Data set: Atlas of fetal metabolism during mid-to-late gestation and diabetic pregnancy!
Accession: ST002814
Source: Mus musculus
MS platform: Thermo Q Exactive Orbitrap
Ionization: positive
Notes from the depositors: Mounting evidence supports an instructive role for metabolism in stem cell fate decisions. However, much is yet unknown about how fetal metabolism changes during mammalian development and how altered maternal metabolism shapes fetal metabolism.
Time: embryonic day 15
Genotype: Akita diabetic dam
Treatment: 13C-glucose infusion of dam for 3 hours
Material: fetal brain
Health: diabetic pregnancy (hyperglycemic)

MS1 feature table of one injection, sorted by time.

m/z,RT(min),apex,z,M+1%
172.0394,4.82,3.8e4,-,-
237.1951,4.82,3.3e4,-,-
392.1462,4.82,3.0e4,-,-
124.0966,4.82,2.8e4,-,-
192.0234,4.82,2.5e4,-,-
283.1473,4.82,2.2e4,-,-
151.0573,4.87,1.3e5,-,-
307.0423,4.87,1.1e5,-,-
418.1371,4.87,9.4e4,-,-
151.0546,4.87,8.2e4,-,-
176.1387,4.87,8.2e4,-,-
400.1806,4.87,8.2e4,-,-
194.0215,4.87,5.6e4,-,-
102.0550,4.87,5.5e4,-,-
286.1577,4.87,5.2e4,-,-
172.0596,4.87,4.4e4,-,-
336.1912,4.87,3.0e4,-,-
250.0910,4.87,2.8e4,-,-
282.1444,4.87,2.0e4,-,-
118.0803,4.93,2.1e5,-,-
150.0772,4.93,2.1e5,-,-
150.0369,4.93,1.9e5,-,-
118.1042,4.93,1.8e5,-,-
150.0640,4.93,1.6e5,-,-
118.0928,4.93,1.1e5,-,-
118.0948,4.93,1.0e5,-,-
261.1197,4.93,4.3e4,-,-
129.0656,4.93,3.2e4,-,-
150.0709,4.93,2.7e4,-,-
268.1026,4.93,2.7e4,-,-
243.0519,4.98,1.5e5,-,-
119.0159,4.98,1.3e5,-,-
136.0421,4.98,9.4e4,-,-
150.0075,4.98,7.4e4,-,-
132.0869,4.98,6.4e4,-,-
205.1052,4.98,5.7e4,-,-
341.1339,4.98,5.3e4,-,-
176.1274,4.98,5.2e4,-,-
249.0599,4.98,4.8e4,-,-
236.1118,4.98,3.4e4,-,-
310.1743,4.98,3.2e4,-,-
288.1902,4.98,3.1e4,-,-
354.1462,4.98,2.8e4,-,-
155.0443,4.98,2.5e4,-,-
252.1614,4.98,2.2e4,-,-
274.1747,4.98,2.0e4,-,-
203.1827,4.98,1.7e4,-,-
290.2673,4.98,1.6e4,-,-
280.1376,5.03,1.4e5,1,24
150.1059,5.03,1.1e5,1,17
118.0751,5.03,8.2e4,-,-
212.0581,5.03,6.6e4,-,-
227.0628,5.03,5.9e4,-,-
375.2007,5.03,5.5e4,-,-
205.0624,5.03,5.4e4,-,-
218.1127,5.03,4.8e4,-,-
205.1747,5.03,4.3e4,-,-
393.1749,5.03,4.2e4,-,-
130.0642,5.03,3.6e4,-,-
456.1014,5.03,3.1e4,-,-
363.1399,5.03,2.9e4,-,-
188.0974,5.03,2.9e4,-,-
354.1310,5.03,2.8e4,-,-
212.0659,5.03,2.3e4,-,-
227.1127,5.03,2.3e4,-,-
146.0595,5.09,2.1e5,-,-
118.0790,5.09,9.9e4,-,-
147.0759,5.09,7.3e4,-,-
372.1493,5.09,5.8e4,-,-
170.0593,5.09,5.5e4,-,-
138.0712,5.09,4.9e4,-,-
308.1587,5.09,4.2e4,-,-
159.0758,5.09,2.1e4,-,-
365.2049,5.09,2.0e4,-,-
248.1116,5.09,1.9e4,-,-
126.0657,5.09,1.8e4,-,-
81.0450,5.09,1.5e4,-,-
205.0814,5.14,1.6e5,-,-
144.0802,5.14,1.1e5,-,-
146.0806,5.14,1.1e5,-,-
159.0910,5.14,9.6e4,-,-
139.0495,5.14,7.7e4,-,-
118.0966,5.14,7.3e4,-,-
261.0833,5.14,6.1e4,-,-
132.0651,5.14,5.1e4,-,-
150.0795,5.14,5.0e4,-,-
191.0542,5.14,4.3e4,-,-
106.0498,5.14,4.0e4,-,-
443.2266,5.14,3.7e4,-,-
184.0708,5.14,3.7e4,-,-
367.1481,5.14,3.2e4,-,-
406.1798,5.14,3.0e4,-,-
308.1433,5.14,2.6e4,-,-
188.0413,5.14,2.4e4,-,-
275.1586,5.14,2.0e4,-,-
224.1845,5.14,2.0e4,-,-
284.2933,5.14,1.7e4,-,-
261.1432,5.19,1.6e5,-,-
205.0652,5.19,6.6e4,-,-
483.1172,5.19,4.8e4,-,-
